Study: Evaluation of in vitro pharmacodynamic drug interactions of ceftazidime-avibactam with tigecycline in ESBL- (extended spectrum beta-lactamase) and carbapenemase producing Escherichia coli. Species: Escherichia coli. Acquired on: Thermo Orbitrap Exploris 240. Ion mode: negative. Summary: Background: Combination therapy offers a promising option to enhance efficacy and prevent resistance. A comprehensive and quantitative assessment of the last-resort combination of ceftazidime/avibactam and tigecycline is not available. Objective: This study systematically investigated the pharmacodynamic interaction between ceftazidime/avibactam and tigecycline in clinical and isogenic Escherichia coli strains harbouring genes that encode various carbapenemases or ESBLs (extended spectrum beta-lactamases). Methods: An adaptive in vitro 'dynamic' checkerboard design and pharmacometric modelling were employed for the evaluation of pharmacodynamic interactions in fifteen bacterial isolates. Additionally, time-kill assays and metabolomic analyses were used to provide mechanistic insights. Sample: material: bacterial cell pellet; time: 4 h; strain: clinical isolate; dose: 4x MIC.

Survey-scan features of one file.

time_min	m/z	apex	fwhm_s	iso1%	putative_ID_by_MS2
0.01	73.0296	2.6e6	1	-
0.06	65.0146	3.0e6	2	-
0.06	73.0296	3.0e6	2	-
0.06	60.0174	2.4e6	2	-
0.07	106.0412	1.4e7	4	-	C5H4N3-
0.07	65.0146	4.8e6	6	-
0.07	83.0251	3.5e6	5	-	C3H3N2O-
0.09	106.0412	4.3e6	2	-	C5H4N3-
0.09	73.0296	2.8e6	2	-
0.10	60.0173	2.5e6	4	-
0.12	73.0295	3.1e6	2	-
0.12	60.0173	2.5e6	2	-
0.18	60.0173	2.5e6	2	-
0.22	60.0173	2.6e6	6	-
0.23	73.0296	3.4e6	3	-
0.24	106.0412	1.0e7	7	-	C5H4N3-
0.31	167.8369	2.7e6	11	-
0.33	60.0173	2.4e6	4	-
0.34	73.0296	3.9e6	10	-
0.35	106.0412	7.8e6	5	-	C5H4N3-
0.36	167.8369	2.6e6	4	-
0.38	106.0412	1.2e7	3	5	C5H4N3-
0.38	65.0146	4.8e6	6	-
0.38	83.0252	3.2e6	3	-	C3H3N2O-
0.39	60.0174	2.5e6	3	-
0.43	73.0296	3.9e6	4	-
0.44	106.0412	4.6e6	2	-	C5H4N3-
0.45	60.0174	2.5e6	2	-
0.48	65.0146	3.2e6	4	-
0.48	83.0252	2.4e6	4	-	C3H3N2O-
0.50	73.0296	4.1e6	5	-
0.54	106.0412	6.9e6	2	-	C5H4N3-
0.55	65.0146	5.5e6	4	-
0.55	83.0252	2.5e6	4	-	C3H3N2O-
0.57	73.0296	4.3e6	5	-
0.59	167.8369	2.9e6	8	-
0.59	60.0174	2.4e6	2	-
0.60	106.0412	8.1e6	2	-	C5H4N3-
0.65	73.0296	4.5e6	14	-
0.68	595.5421	3.6e7	4	38	C36H71N2O4-
0.68	623.5731	3.1e7	4	41	C38H75N2O4-
0.68	651.6046	5.9e6	4	44	C40H79N2O4-
0.68	581.5266	3.9e6	3	34	C35H69N2O4-
0.68	637.5353	3.5e6	4	54
0.68	609.5577	3.2e6	4	48	C37H73N2O4-
0.68	571.4975	3.0e6	6	43
0.68	567.5110	2.6e6	3	42	C34H67N2O4-
0.68	598.5165	2.6e6	3	-
0.68	599.5301	2.4e6	4	36
0.69	577.5931	6.2e6	4	36
0.69	366.3384	3.0e6	4	29
0.70	409.4057	2.7e7	4	28
0.70	451.4525	2.0e7	4	31
0.70	449.4368	1.4e7	4	33	C30H57O2-
0.70	493.4994	1.2e7	4	38
0.70	491.4836	1.2e7	4	37
0.70	465.4680	8.7e6	4	32
0.70	535.5462	8.5e6	4	42
0.70	396.2187	7.1e6	4	28	C24H30NO4-
0.70	351.3273	6.8e6	4	23
0.70	419.2305	6.7e6	4	20
0.70	533.5304	6.1e6	4	41
0.70	507.5148	5.8e6	4	31
0.70	403.2357	5.7e6	4	18
0.70	575.5772	4.3e6	4	44
0.70	393.3745	4.2e6	4	26
0.70	549.5617	4.1e6	4	41
0.70	310.2754	3.7e6	4	24
0.70	435.4212	3.3e6	4	35
0.70	395.3900	3.0e6	4	28
0.70	428.3751	2.9e6	3	30
0.70	619.6399	2.9e6	4	52
0.70	421.4056	2.6e6	4	29
0.71	390.2405	1.2e8	4	21	C21H32N3O4-
0.71	367.3587	3.4e7	4	23
0.71	250.1450	2.7e7	4	15	C14H20NO3-
0.71	407.3900	2.5e7	4	28	C27H51O2-
0.71	365.3431	2.5e7	4	25
0.71	381.3745	1.6e7	4	31
0.71	423.4213	1.2e7	4	25
0.71	309.2802	5.5e6	6	23
0.71	406.2354	4.8e6	4	25	C21H32N3O5-
0.71	417.3228	3.8e6	4	28
0.71	379.3588	3.2e6	4	26
0.71	242.1763	2.8e6	4	20
0.72	374.2455	1.0e8	4	21
0.72	434.2666	5.8e7	4	24	C23H36N3O5-
0.72	106.0412	2.6e7	3	-	C5H4N3-
0.72	233.1549	2.6e7	4	16
0.72	205.1599	1.3e7	4	16
0.72	420.2510	9.6e6	4	20
0.72	83.0252	5.1e6	4	-	C3H3N2O-
0.73	323.2958	4.0e7	4	20
0.73	473.2829	2.4e7	4	29	C28H42O4P-
0.73	248.1658	6.2e6	4	16
0.73	353.3430	4.7e6	5	25
0.73	194.9060	3.8e6	5	-
0.73	381.3381	3.4e6	4	29
0.73	221.1549	3.3e6	4	17
0.73	132.8680	2.5e6	7	-
0.74	339.3272	1.5e8	5	21
0.74	325.3115	5.8e7	5	21
0.74	239.0599	5.4e7	2	-	C8H15O6S-
0.74	165.0410	3.4e7	2	-
0.74	211.1342	3.2e7	2	13	C12H19O3-
0.74	223.0285	2.8e7	2	-
0.74	313.0788	2.8e7	2	-
0.74	410.2222	6.9e6	2	-
0.74	337.3116	5.4e6	6	-
0.74	241.0566	4.6e6	3	-
0.74	426.2172	3.4e6	3	20
0.74	281.1508	3.0e6	3	-
0.74	423.3850	3.0e6	6	28
0.74	315.0756	2.8e6	3	-
0.74	317.1397	2.6e6	3	-
0.75	297.2800	2.3e7	5	19
0.75	421.2272	2.1e7	3	22
0.75	349.2422	1.7e7	3	16
0.75	379.2528	6.6e6	3	-
0.75	367.2320	5.8e6	3	-
0.75	61.9884	5.3e6	8	-
0.75	381.2473	4.3e6	3	-
0.75	453.3953	3.5e6	4	43
0.75	347.2266	3.3e6	3	-
0.75	714.4519	2.9e6	2	-
0.75	377.2372	2.8e6	3	-
0.75	658.5167	2.7e6	6	-
0.76	339.2003	9.2e8	3	19
0.76	293.1795	4.5e7	3	15	C14H29O4S-
0.76	353.2160	2.3e7	3	17
0.76	337.2059	2.0e7	3	12
0.76	381.2323	1.9e7	3	-
0.76	321.2108	1.7e7	3	-
0.76	425.2585	1.1e7	2	-
0.76	469.2844	4.6e6	2	-
0.76	365.2374	3.2e6	3	-
0.77	325.1845	6.8e8	3	17	C18H29O3S-
0.77	311.1689	2.3e8	3	17	C17H27O3S-
0.77	319.2315	4.3e7	3	23	C17H35O3S-
0.77	311.2958	4.0e7	5	22
0.77	265.1480	3.9e7	3	15	C12H26O4S [M-H]-
0.77	305.2158	3.3e7	3	22
0.77	297.1531	2.2e7	6	-	C16H25O3S-
0.77	309.1744	1.7e7	3	20
0.77	291.2001	9.8e6	6	21	C15H31O3S-
0.77	353.2010	7.5e6	3	27
0.77	337.1848	3.7e6	3	-
0.77	397.2272	3.5e6	3	-
0.77	193.0872	2.8e6	5	-
0.78	283.2643	5.4e8	4	19
0.78	281.2487	3.7e8	4	18
0.78	267.2331	8.5e7	4	18
0.78	269.2487	7.0e7	4	17
0.78	295.2643	4.0e7	4	19
0.79	255.2331	9.4e8	4	17
0.79	165.0559	9.8e7	3	9
0.79	253.2175	7.6e7	4	17
0.79	241.2175	4.8e7	4	15
0.79	239.2018	2.6e7	4	16
0.79	279.2331	8.7e6	4	20
0.79	511.4733	5.5e6	3	31	C32H63O4-
0.79	539.5048	4.6e6	4	32
0.79	537.4888	3.5e6	3	49
0.79	116.9073	3.2e6	10	-
0.79	277.2175	2.5e6	3	-
0.80	199.0169	6.1e6	3	-	C9H8ClO3-
0.80	118.9043	2.8e6	10	-
0.81	227.2018	4.9e7	4	13
0.81	225.1862	4.0e6	5	20	C14H25O2-
0.81	298.1564	3.4e6	5	-
0.82	213.1862	2.1e7	4	15
0.82	297.2436	9.0e6	6	25
0.83	199.1705	4.3e7	4	12
0.83	759.5174	1.1e7	7	42	PG 35:2, C41H77O10P [M-H]-
0.83	691.4551	5.4e6	6	38	PG 30:1, C36H69O10P [M-H]-
0.83	239.1291	4.7e6	4	17	C13H19O4-
0.83	299.2592	3.6e6	5	-
0.83	707.4871	3.0e6	6	40
0.84	733.5021	4.0e7	6	43	PG 33:1, C39H75O10P [M-H]-
0.84	745.5021	2.4e7	6	43	PG 34:2, C40H75O10P [M-H]-
0.84	773.5331	1.8e7	13	49	PG 36:2, C42H79O10P [M-H]-
0.84	761.5333	1.7e7	16	47	PG 35:1, C41H79O10P [M-H]-
0.84	197.1549	9.4e6	4	12	C12H21O2-
0.84	255.1968	6.3e6	4	11
0.84	269.2124	5.5e6	4	18	C16H29O3-
0.84	705.4707	4.9e6	6	41	PG 31:1, C37H71O10P [M-H]-
0.84	277.1804	2.5e6	3	-
0.85	747.5178	4.6e7	13	46	PG 34:1, C40H77O10P [M-H]-
0.85	719.4864	4.4e7	6	41	PG 32:1, C38H73O10P [M-H]-
0.85	693.4709	1.2e7	6	40
0.85	731.4863	3.6e6	7	38	PG 33:2, C39H73O10P [M-H]-
0.85	271.2280	3.2e6	3	15
0.85	717.4709	2.8e6	6	51
0.85	155.0716	2.5e6	5	-
0.86	185.1549	1.4e7	3	9
0.87	171.1392	3.1e7	2	9	C10H19O2-
0.87	293.1759	6.5e6	3	19
0.87	787.5487	4.4e6	15	-	PG 37:2, C43H81O10P [M-H]-
0.88	714.5074	1.3e7	12	48	PE 34:2, C39H74NO8P [M-H]-
0.88	742.5387	6.8e6	14	50
0.88	309.1707	2.6e6	3	-
0.90	157.1236	8.3e7	3	10
0.90	702.5075	3.6e7	14	-	PE 33:1, C38H74NO8P [M-H]-
0.90	688.4918	2.6e7	13	43	PE 32:1, C37H72NO8P [M-H]-
0.90	464.2787	2.2e7	2	24	LPE 17:1, C22H44NO7P [M-H]-
0.90	716.5233	1.9e7	14	41	PE 34:1, C39H76NO8P [M-H]-
0.90	478.2943	1.3e7	3	24	LPE 18:1, C23H46NO7P [M-H]-
0.90	450.2632	1.1e7	2	23	LPE 16:1, C21H42NO7P [M-H]-
0.90	728.5230	1.0e7	13	42	PE 35:2, C40H76NO8P [M-H]-
0.90	509.2887	9.7e6	3	25
0.90	452.2788	7.7e6	3	22
0.90	253.1448	5.2e6	3	12
0.90	249.1134	4.8e6	2	11	C14H17O4-
0.90	495.2732	4.7e6	3	22	LPG 17:1, C23H45O9P [M-H]-
0.90	143.1079	4.6e6	4	11
0.90	704.5137	3.5e6	14	-
0.90	481.2576	3.4e6	3	26	LPG 16:1, C22H43O9P [M-H]-
0.90	265.0751	3.1e6	4	12
0.90	674.4761	3.0e6	11	45	PE 31:1, C36H70NO8P [M-H]-
0.90	483.2733	2.8e6	3	27
0.90	424.2476	2.6e6	2	-
0.90	242.1764	2.5e6	4	14
0.90	700.4917	2.4e6	11	42	PE 33:2, C38H72NO8P [M-H]-
0.90	523.3042	2.4e6	3	28
0.91	662.4765	1.1e7	13	39	PE 30:0, C35H70NO8P [M-H]-
0.91	660.4608	3.5e6	11	37
0.96	703.5108	1.6e7	14	-
0.99	73.0296	3.8e6	11	-
1.00	60.0173	2.7e6	2	-
1.03	730.5395	4.4e6	14	42
1.14	73.0296	3.0e6	12	-
1.14	60.0173	2.7e6	2	-
1.21	106.0412	4.0e6	6	-	C5H4N3-
1.25	157.1236	3.0e7	6	0
1.25	158.1269	3.0e6	6	5
1.28	106.0412	6.7e6	4	-	C5H4N3-
1.31	325.1845	8.1e6	11	19	C18H29O3S-
1.31	311.1689	8.1e6	12	18	C17H27O3S-
1.31	339.2003	4.0e6	10	22
1.34	106.0412	3.9e7	3	-	C5H4N3-
1.34	107.0364	4.6e6	3	-
1.34	145.0521	2.9e6	3	-	C7H5N4-
1.34	297.1531	2.9e6	13	16
1.37	143.1079	9.0e6	4	8
1.42	106.0412	4.8e7	3	5	C5H4N3-
1.42	83.0251	1.0e7	3	4	C3H3N2O-
1.42	65.0146	7.6e6	7	-
1.42	107.0364	4.6e6	2	-
1.44	293.1760	2.5e7	6	18
1.45	73.0296	2.7e6	17	-
1.47	83.0251	1.1e7	2	-	C3H3N2O-
1.47	107.0364	7.2e6	2	-
1.47	145.0521	4.2e6	2	-	C7H5N4-
1.47	107.0445	3.1e6	2	-
1.47	131.0365	2.7e6	3	-	C6H3N4-
1.48	61.9884	7.6e6	16	-
1.48	116.9287	2.6e6	20	-
1.49	129.0922	6.4e6	3	9
1.51	249.1133	3.9e6	6	16	C14H17O4-
1.52	747.5176	1.1e8	7	43	PG 34:1, C40H77O10P [M-H]-
1.52	733.5019	9.0e7	7	44	PG 33:1, C39H75O10P [M-H]-
1.52	719.4863	8.1e7	7	42	PG 32:1, C38H73O10P [M-H]-
1.52	761.5330	5.0e7	7	41	PG 35:1, C41H79O10P [M-H]-
1.52	745.5019	3.7e7	7	45	PG 34:2, C40H75O10P [M-H]-
1.52	773.5329	3.4e7	9	45	PG 36:2, C42H79O10P [M-H]-
1.52	759.5172	1.8e7	7	43	PG 35:2, C41H77O10P [M-H]-
1.52	694.4740	9.3e6	6	22
1.52	787.5486	8.8e6	9	58	PG 37:2, C43H81O10P [M-H]-
1.52	705.4705	7.4e6	7	40	PG 31:1, C37H71O10P [M-H]-
1.52	731.4863	5.2e6	7	43	PG 33:2, C39H73O10P [M-H]-
1.52	83.0584	4.4e6	7	-
1.52	81.5011	3.7e6	7	-
1.52	717.4707	3.6e6	7	42	PG 32:2, C38H71O10P [M-H]-
1.52	79.9438	3.3e6	5	-
1.52	708.4900	2.8e6	7	30
1.53	691.4550	6.9e6	6	40	PG 30:1, C36H69O10P [M-H]-
1.55	106.0411	2.7e7	3	7	C5H4N3-
1.55	693.4708	2.3e7	6	-
1.55	707.4868	6.5e6	7	-
1.55	845.6571	6.2e6	5	58
1.55	83.0251	6.1e6	4	-	C3H3N2O-
1.55	679.4551	2.7e6	6	34	PG 29:0, C35H69O10P [M-H]-
1.56	106.0412	4.3e7	2	4	C5H4N3-
1.56	107.0364	4.3e6	4	-
1.56	645.4496	2.7e6	3	49	PA 32:1, C35H67O8P [M-H]-
1.56	145.0521	2.6e6	4	-
1.57	65.0146	1.9e7	3	3
1.57	165.0228	5.6e6	2	-	C5H9O4S-
1.58	702.5075	3.7e7	3	46	PE 33:1, C38H74NO8P [M-H]-
1.58	509.2887	3.1e7	2	27
1.58	688.4918	2.3e7	3	39
1.58	265.0750	1.9e7	3	8
1.58	716.5233	1.9e7	3	41	PE 34:1, C39H76NO8P [M-H]-
1.58	495.2731	1.7e7	2	25	LPG 17:1, C23H45O9P [M-H]-
1.58	481.2575	1.4e7	2	24	LPG 16:1, C22H43O9P [M-H]-
1.58	171.1028	1.3e7	2	9	C9H15O3-
1.58	483.2732	1.2e7	2	25
1.58	662.4765	1.1e7	3	38	PE 30:0, C35H70NO8P [M-H]-
1.58	714.5074	9.6e6	3	43	PE 34:2, C39H74NO8P [M-H]-
1.58	253.1446	9.6e6	4	14	C14H21O4-
1.58	115.0766	7.7e6	3	5
1.58	728.5230	7.6e6	3	44	PE 35:2, C40H76NO8P [M-H]-
1.58	523.3043	7.2e6	2	26	LPG 19:1, C25H49O9P [M-H]-
1.58	742.5386	5.2e6	3	46
1.58	730.5395	4.7e6	4	46
1.58	209.1548	3.2e6	4	13
1.58	129.0559	2.7e6	3	-
1.58	690.5071	2.5e6	4	41
1.59	165.0558	2.0e7	3	-
1.59	242.1763	1.4e7	3	14	C13H24NO3-
1.59	177.0923	3.5e6	3	-
1.60	464.2787	2.4e7	5	23	LPE 17:1, C22H44NO7P [M-H]-
1.60	478.2943	1.6e7	4	23	LPE 18:1, C23H46NO7P [M-H]-
1.60	450.2632	1.2e7	4	22	LPE 16:1, C21H42NO7P [M-H]-
1.60	452.2788	7.1e6	6	24
1.63	111.0201	3.1e6	4	-
1.64	249.1359	3.8e6	3	13
1.67	111.0201	6.7e6	2	-
1.68	165.0559	3.1e7	4	9
1.68	73.0296	4.6e6	6	-
1.69	129.0559	2.5e6	5	6
1.71	111.0201	3.9e7	3	3
1.71	73.0296	8.2e6	3	4
1.72	111.0201	3.8e7	3	3
1.72	60.0173	2.9e6	10	-
1.76	73.0296	9.9e6	8	-
1.78	60.0174	2.6e6	3	-
1.84	60.0174	2.7e6	3	-
1.87	60.0174	2.7e6	3	-
1.89	60.0173	2.8e6	7	-
1.94	255.2332	5.2e6	238	-	C16H31O2-
2.00	60.0173	2.7e6	2	-
2.10	106.0412	3.5e6	2	7	C5H4N3-
2.12	60.0173	2.7e6	9	-
2.21	106.0412	3.2e6	4	-	C5H4N3-
2.30	60.0174	2.6e6	3	-
2.32	60.0173	2.8e6	7	-
2.33	134.0474	4.1e6	6	5
2.42	60.0174	2.6e6	3	-
2.43	326.1110	3.7e6	7	13
2.43	302.0664	2.4e6	7	9
2.47	60.0173	2.8e6	2	2
2.56	106.0412	4.5e6	2	5	C5H4N3-
2.60	60.0174	2.7e6	2	-
2.72	61.9884	2.5e6	6	-
2.75	135.0314	4.6e6	3	-	C5H3N4O-
2.76	60.0173	2.9e6	17	2
2.77	306.0582	3.5e6	8	10
2.77	61.9884	2.9e6	13	-
2.77	340.1883	2.7e6	9	15	C16H26N3O5-
2.78	243.0625	4.2e6	6	9
2.78	279.0392	3.1e6	8	9
2.79	121.0297	5.5e6	3	8
2.80	135.0314	7.6e6	6	5	C5H3N4O-
2.82	121.0297	5.5e6	6	8
2.88	60.0174	2.6e6	2	-
2.97	60.0174	2.5e6	2	2
2.97	61.9885	2.5e6	2	-
3.01	61.9884	3.2e6	9	-
3.01	60.0173	2.7e6	7	-
3.07	106.0412	3.1e6	3	5	C5H4N3-
3.09	60.0174	2.6e6	4	-
3.12	61.9884	5.9e6	6	-
3.13	60.0173	2.7e6	6	-
3.20	61.9884	7.0e6	8	-
3.37	61.9885	3.0e6	2	-
3.41	61.9884	2.8e6	4	-
3.45	106.0412	4.4e6	3	5	C5H4N3-
3.50	61.9884	2.7e6	6	-
3.54	60.0174	2.7e6	3	-
3.56	61.9884	2.8e6	3	-
3.64	61.9884	2.9e6	7	-
3.72	60.0173	2.8e6	3	-
3.76	151.0263	1.9e7	9	6
3.77	61.9884	4.0e6	19	-
3.77	241.1196	2.9e6	9	10	C11H17N2O4-
3.77	60.0173	2.7e6	5	-
3.85	106.0412	7.9e6	2	5	C5H4N3-
3.87	60.0173	2.8e6	12	-
4.00	60.0174	2.5e6	4	-
4.04	61.9884	3.1e6	9	-
4.06	106.0412	5.5e6	2	5	C5H4N3-
4.10	60.0174	2.6e6	2	-
4.15	60.0174	2.6e6	4	-
4.24	60.0174	2.7e6	3	2
4.36	61.9885	3.2e6	4	-
4.37	267.0737	3.7e6	10	10
4.39	61.9884	3.4e6	12	-
4.49	60.0173	2.6e6	7	2
4.58	60.0173	2.7e6	4	-
4.69	61.9884	3.6e6	14	-
4.77	61.9884	3.5e6	4	-
4.79	61.9884	3.9e6	4	-
4.89	60.0174	2.6e6	2	-
4.92	164.0720	3.1e6	4	-	C9H11NO2 [M-H]-
4.93	61.9884	5.5e6	6	-
4.94	60.0174	2.7e6	2	-
4.96	61.9884	6.0e6	7	-
4.96	60.0173	2.8e6	7	-
4.97	170.0920	4.4e7	10	3
